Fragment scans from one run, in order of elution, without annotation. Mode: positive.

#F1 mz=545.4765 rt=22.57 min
m/e;RelativeIntensity
225.245;5
237.178;6
255.114;100
273.035;11
313.315;10
346.337;8
347.313;8
371.167;6
372.336;5
383.403;8
391.306;7
392.236;15
417.252;16
418.126;11
422.339;9
427.231;10
446.452;6
455.468;6
463.377;13
465.249;5
470.301;8
480.963;8
483.254;23
487.150;29
492.146;12
500.277;13
501.231;49
502.999;6
509.361;16
513.499;7
516.406;6
517.170;5
526.663;25
527.322;76
528.211;59
529.298;15

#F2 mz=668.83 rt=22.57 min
m/e;RelativeIntensity
317.127;7
322.195;8
325.015;12
367.300;11
373.304;18
415.101;11
475.113;11
487.464;22
505.112;7
506.233;10
524.421;9
531.281;15
536.388;8
541.406;10
559.144;8
570.111;8
571.452;7
579.234;11
582.139;8
584.720;10
586.933;10
606.451;7
607.247;14
609.166;15
614.011;11
619.866;6
622.361;7
625.228;8
629.977;13
633.123;23
634.060;17
641.231;13
650.001;80
650.783;100
651.503;23
659.961;23

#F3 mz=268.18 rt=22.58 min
m/e;RelativeIntensity
98.883;30
99.869;1
119.901;1
126.027;1
135.963;7
140.056;2
153.053;4
154.970;33
156.021;20
162.177;1
164.890;2
174.048;2
182.879;1
189.084;3
194.199;2
196.036;1
196.871;1
208.141;10
210.978;39
212.010;100
219.066;3
220.114;2
222.133;12
224.002;5
226.035;7
226.971;3
233.137;5
234.009;2
235.969;3
237.999;2
239.064;2
240.286;5
250.156;48
250.917;4
253.149;3
254.225;2

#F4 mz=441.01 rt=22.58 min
m/e;RelativeIntensity
171.144;4
201.186;6
205.234;5
248.262;4
277.298;5
283.287;7
285.226;8
294.331;5
295.058;22
305.059;5
311.272;6
313.045;21
314.264;8
323.149;4
331.207;6
353.117;11
366.361;9
367.175;8
370.332;10
377.247;19
378.193;4
381.180;10
387.263;5
395.027;22
396.138;20
397.397;11
398.079;9
399.416;16
404.267;4
405.264;17
409.407;5
412.248;5
413.095;7
422.136;63
423.050;100
424.264;4

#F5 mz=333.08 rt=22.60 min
m/e;RelativeIntensity
145.135;1
161.033;1
163.038;2
171.020;2
172.090;1
197.128;2
206.212;3
207.234;2
217.268;1
219.164;1
220.271;1
232.983;1
236.285;3
237.269;1
241.280;1
247.118;1
251.172;3
255.091;3
258.073;1
259.225;2
261.216;2
268.238;2
269.175;3
273.035;6
275.299;4
276.959;1
279.151;1
287.263;13
288.131;2
289.121;5
296.303;3
297.188;5
301.282;3
305.170;11
314.227;4
315.109;100

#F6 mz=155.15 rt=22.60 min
m/e;RelativeIntensity
72.975;100
80.982;2
84.911;6
95.114;5
98.927;16
109.077;12
111.031;2
112.076;5
113.133;7
113.886;45
115.117;2
118.893;1
126.114;3
126.932;23
127.952;1
137.042;43
137.929;11
140.034;1

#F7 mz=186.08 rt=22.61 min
m/e;RelativeIntensity
59.923;3
71.094;1
79.910;2
83.921;1
84.951;2
87.991;4
108.961;3
112.072;1
115.989;1
123.868;2
125.897;31
127.002;6
128.118;2
130.171;9
137.908;10
140.027;13
142.003;4
144.003;22
156.068;2
157.044;2
158.021;3
168.016;100
168.935;4
171.098;3

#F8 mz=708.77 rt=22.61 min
m/e;RelativeIntensity
248.289;14
318.111;8
327.235;15
339.149;13
371.204;15
399.239;12
446.450;10
471.243;11
476.996;12
477.906;15
546.454;11
547.048;11
575.111;9
576.945;8
580.002;38
582.084;28
589.370;8
598.204;17
612.267;20
614.112;26
626.112;13
636.922;13
642.787;8
650.041;55
659.278;11
662.255;12
663.664;33
664.401;15
665.210;42
668.012;17
673.083;100
682.406;35
687.655;14
690.028;8
691.117;31
692.051;11

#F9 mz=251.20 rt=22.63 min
m/e;RelativeIntensity
79.028;3
81.011;4
94.931;15
105.062;4
108.989;14
131.013;5
132.947;8
135.124;8
136.954;8
139.014;4
149.070;7
151.063;6
159.097;3
163.130;3
165.142;4
167.105;7
169.143;3
173.118;9
175.069;4
177.114;6
179.164;3
181.116;15
185.021;4
188.133;4
191.001;27
192.225;6
193.067;7
195.048;13
205.172;19
207.172;4
209.142;7
215.051;50
219.140;9
223.241;5
233.123;100
234.110;6

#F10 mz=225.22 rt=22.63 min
m/e;RelativeIntensity
69.017;2
81.020;3
82.912;6
94.970;13
97.061;8
98.948;1
105.022;1
108.977;8
119.001;1
123.072;14
124.906;6
126.077;1
127.121;3
129.086;5
136.973;10
139.008;1
145.002;2
147.148;2
151.167;5
151.983;1
153.014;2
165.019;4
167.103;1
170.126;1
179.086;1
180.958;3
183.034;5
183.938;5
189.095;5
197.192;6
207.064;100
208.031;9
210.153;5

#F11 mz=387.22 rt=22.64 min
m/e;RelativeIntensity
151.045;2
190.996;3
208.095;2
219.141;2
228.933;4
231.193;3
231.980;3
241.199;1
247.114;2
257.247;10
259.111;3
275.186;3
285.157;5
287.017;4
301.128;2
303.313;5
305.330;2
307.133;3
313.205;6
323.006;3
325.262;3
328.005;3
330.017;2
331.120;100
341.292;3
342.358;3
343.263;3
344.182;2
345.111;5
351.281;11
352.061;2
355.082;2
359.304;20
369.145;49
370.142;2
378.015;3

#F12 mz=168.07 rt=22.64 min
m/e;RelativeIntensity
84.870;2
96.014;2
98.017;5
108.034;4
108.923;6
122.114;2
123.971;25
125.050;8
125.969;100
137.929;21
140.101;18
150.052;36
150.953;4

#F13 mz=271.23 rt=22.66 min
m/e;RelativeIntensity
105.044;11
111.009;3
118.962;2
128.975;1
143.142;3
155.099;3
157.087;3
161.143;2
169.117;8
175.136;2
183.072;3
185.058;2
186.934;2
189.060;2
193.233;2
197.035;10
200.943;2
207.229;2
211.130;4
212.082;3
213.023;4
215.206;4
217.145;24
225.070;6
226.209;2
227.107;2
228.216;4
229.145;4
230.223;2
235.156;90
239.280;2
243.149;12
244.116;3
253.137;100
254.212;5
256.133;2

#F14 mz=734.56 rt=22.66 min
m/e;RelativeIntensity
240.201;5
445.035;10
448.233;14
449.986;20
475.279;6
501.178;33
530.198;16
549.256;10
587.295;4
604.227;29
637.370;10
644.206;27
671.074;10
672.620;24
681.214;6
688.527;5
690.505;10
691.131;8
697.839;25
698.675;19
699.535;7
702.977;27
716.060;100
725.394;31

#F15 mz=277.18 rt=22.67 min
m/e;RelativeIntensity
119.056;2
124.843;2
137.155;2
148.939;6
152.999;3
165.109;16
167.076;5
171.163;14
173.123;4
175.133;9
176.045;2
179.151;3
179.990;2
185.053;2
188.134;2
189.133;2
191.222;5
193.247;9
201.064;5
203.134;18
204.095;2
204.829;3
207.200;11
215.229;2
216.182;5
216.980;8
221.090;89
230.258;2
230.988;10
231.955;6
233.144;12
235.246;35
245.107;3
249.100;22
259.068;100
259.972;15

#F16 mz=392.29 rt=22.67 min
m/e;RelativeIntensity
148.933;15
149.995;12
158.109;5
159.153;4
168.090;3
185.186;4
191.159;3
235.070;5
259.255;4
261.190;12
264.333;3
278.883;4
280.044;6
290.068;5
292.186;4
293.165;7
297.125;4
308.087;4
310.267;4
320.079;5
329.081;7
330.307;4
345.281;5
346.035;7
346.862;6
349.902;5
356.393;5
357.079;9
360.236;5
360.893;7
364.219;5
365.397;6
370.975;9
374.168;100
374.874;10
378.051;4

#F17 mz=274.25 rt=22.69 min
m/e;RelativeIntensity
98.910;5
153.030;9
154.145;5
155.984;3
157.965;3
160.078;4
166.120;3
170.997;3
175.996;5
177.115;7
187.017;5
199.124;14
202.161;8
205.085;6
210.060;7
212.234;13
213.125;3
214.129;11
214.896;14
216.167;6
217.079;8
218.205;4
228.144;34
228.757;4
230.038;14
230.987;7
232.122;36
232.943;14
236.240;6
238.173;13
239.117;11
244.949;4
245.961;43
256.007;100
257.309;23
260.118;17

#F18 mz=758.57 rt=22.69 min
m/e;RelativeIntensity
281.083;3
370.119;19
462.044;13
464.954;21
529.167;3
540.441;12
569.406;35
574.503;37
622.374;22
624.337;26
632.456;57
639.243;26
644.605;21
655.401;26
660.263;39
677.487;31
679.209;49
690.227;37
697.871;35
712.858;9
714.212;13
722.452;9
722.992;21
727.137;36
729.659;21
740.423;100
741.577;30

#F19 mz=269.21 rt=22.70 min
m/e;RelativeIntensity
97.043;2
105.124;2
108.875;5
119.067;1
122.965;4
135.176;1
141.046;5
151.066;1
155.061;2
157.027;1
159.117;2
161.181;1
164.175;1
164.945;2
167.043;2
169.106;2
183.181;2
197.110;2
199.246;4
204.952;3
209.260;6
210.147;1
211.211;2
213.207;6
214.034;1
219.228;2
223.052;5
226.110;1
227.071;9
233.065;10
233.907;1
237.071;4
241.240;16
251.055;100
252.001;2
254.078;3

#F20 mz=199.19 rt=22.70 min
m/e;RelativeIntensity
68.953;6
70.989;3
71.959;8
80.993;2
82.990;12
84.049;8
85.015;3
91.060;3
93.989;3
96.029;9
98.983;5
100.102;2
101.128;1
108.129;8
111.052;5
114.047;5
116.083;2
121.076;8
122.070;1
125.040;12
126.062;3
134.928;2
139.084;9
140.070;4
143.037;9
153.044;4
157.198;24
163.066;14
164.078;3
167.016;4
171.109;15
171.940;4
181.047;100
182.030;2
184.226;12

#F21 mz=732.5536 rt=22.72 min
m/e;RelativeIntensity
252.883;14
289.212;18
315.114;17
340.166;25
354.122;22
465.868;16
476.553;61
477.321;28
532.126;13
563.421;17
570.015;48
583.846;21
592.552;8
613.121;46
618.985;42
650.039;13
656.075;27
668.972;38
672.149;41
679.089;19
686.371;100
687.159;19
689.618;17
697.167;5
714.309;72
714.835;90

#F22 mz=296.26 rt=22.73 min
m/e;RelativeIntensity
137.125;4
159.051;3
166.920;3
169.107;3
171.044;5
180.990;5
187.093;6
194.977;5
196.020;9
197.095;7
198.149;3
210.149;4
215.111;5
220.983;3
222.073;6
223.209;7
226.116;3
237.061;12
241.252;3
241.921;2
243.199;5
251.040;7
252.125;8
254.111;12
255.133;60
256.212;2
257.204;3
259.951;16
261.278;3
267.197;6
268.068;25
269.196;4
278.052;100
279.170;77
281.230;10
284.332;3

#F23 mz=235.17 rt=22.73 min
m/e;RelativeIntensity
101.047;2
108.923;5
122.099;3
122.989;6
125.058;3
133.030;1
135.022;1
136.975;4
139.138;3
140.028;2
141.113;2
147.128;4
149.102;4
151.083;9
153.118;3
161.086;12
163.140;12
164.016;3
165.206;7
166.119;4
166.980;3
173.191;1
175.078;21
176.122;2
177.124;8
179.104;39
181.102;2
191.189;16
192.118;1
192.968;18
194.000;5
207.127;18
208.178;2
216.970;100
218.081;11
221.139;2

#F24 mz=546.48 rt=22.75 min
m/e;RelativeIntensity
173.074;6
220.203;6
255.102;100
255.712;16
256.231;73
271.221;4
273.003;21
277.200;7
303.156;9
333.308;4
374.865;5
375.446;7
388.139;5
401.042;10
418.964;5
430.319;4
435.335;5
461.121;5
467.139;5
483.137;6
487.059;9
489.388;4
497.204;7
500.282;10
501.212;5
502.228;14
503.285;16
504.434;7
505.265;4
510.175;21
511.345;18
518.228;5
519.395;4
528.298;29
529.103;42
529.608;4

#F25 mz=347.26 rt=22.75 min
m/e;RelativeIntensity
122.988;2
140.050;3
147.152;3
174.227;17
191.210;2
201.248;5
209.002;2
214.263;12
219.183;6
239.055;2
241.172;2
244.219;2
251.207;3
255.236;4
259.265;2
265.121;2
269.331;2
271.171;2
273.278;3
285.235;3
287.111;6
288.163;2
289.124;5
291.004;2
301.121;3
302.142;8
303.349;4
311.237;9
312.277;2
315.217;3
317.393;2
319.232;7
329.151;100
330.372;7
331.166;3
347.257;30

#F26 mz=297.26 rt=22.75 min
m/e;RelativeIntensity
108.885;4
125.906;2
142.130;2
163.038;2
183.121;4
198.922;3
200.938;4
210.130;2
213.269;2
215.194;5
219.172;2
223.164;5
224.944;2
226.149;3
227.140;3
228.068;2
231.168;2
233.206;5
235.287;4
237.048;9
239.146;6
241.091;10
243.224;3
244.094;2
251.316;9
253.219;3
255.154;8
256.096;12
261.111;10
262.277;2
265.188;6
269.208;13
270.143;3
279.140;100
280.261;9
282.115;4

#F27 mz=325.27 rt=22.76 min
m/e;RelativeIntensity
109.000;5
159.136;2
173.139;3
178.219;3
180.975;7
195.074;2
196.966;67
211.070;3
212.145;3
213.065;7
214.987;6
226.971;2
235.070;4
247.231;2
252.199;2
255.074;3
256.933;1
261.160;3
263.177;4
264.118;2
265.187;5
267.237;2
268.036;22
269.062;84
271.227;10
279.100;8
280.247;3
281.009;2
281.725;2
283.208;4
289.010;19
293.230;11
297.250;5
298.150;2
307.074;100
308.134;11

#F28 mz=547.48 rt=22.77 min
m/e;RelativeIntensity
176.021;12
226.867;3
256.113;15
257.042;6
271.090;4
343.316;7
375.206;13
389.830;4
411.320;3
422.300;4
428.321;3
434.414;8
447.364;8
452.264;4
459.736;8
462.219;8
463.168;4
466.988;11
473.233;7
475.450;4
476.403;6
479.220;9
487.256;17
489.471;7
490.516;3
498.152;5
501.169;3
503.433;16
505.337;11
511.362;5
513.454;3
519.400;9
520.408;7
529.136;100
530.002;40
530.550;5

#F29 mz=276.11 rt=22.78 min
m/e;RelativeIntensity
125.163;3
133.118;2
138.055;2
146.950;3
160.101;3
161.854;2
168.039;2
170.122;3
171.144;3
175.200;3
175.863;16
180.080;2
182.034;5
185.986;8
188.238;3
193.955;3
199.923;10
202.150;21
204.094;3
204.984;13
206.037;2
208.087;7
214.057;10
217.013;13
218.065;3
220.208;26
230.260;20
230.967;4
234.220;37
244.087;3
245.075;6
249.188;4
257.259;15
258.099;100
259.061;13
261.131;12

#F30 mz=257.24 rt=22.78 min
m/e;RelativeIntensity
128.153;2
134.947;3
136.990;2
140.001;2
144.171;2
149.898;2
159.084;2
163.039;2
165.200;3
168.212;2
169.048;2
170.995;2
172.054;3
173.144;8
175.066;3
185.138;2
186.061;2
187.150;3
197.086;6
198.126;2
199.089;3
200.136;2
201.084;7
211.096;6
213.074;4
214.910;3
219.219;6
220.177;2
221.199;27
226.189;2
229.159;8
230.172;2
237.086;8
239.088;100
240.058;8
242.100;2

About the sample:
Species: Spheciospongia vesparium
Acquired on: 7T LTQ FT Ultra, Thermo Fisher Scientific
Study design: Dissolved organic matter in reef seawater was profiled to test how sponge metabolism changes its composition. Seawater entering (inhalant) and exiting (exhalent) two Caribbean sponge species was compared with off reef seawater.
Method: reverse phase LC, positive ESI, FT-ICR
Material: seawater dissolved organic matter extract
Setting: near-shore hard bottom reef
Treatment: exhalent seawater
Title: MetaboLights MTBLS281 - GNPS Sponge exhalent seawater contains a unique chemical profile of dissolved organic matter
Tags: Coral reef sea water
MassIVE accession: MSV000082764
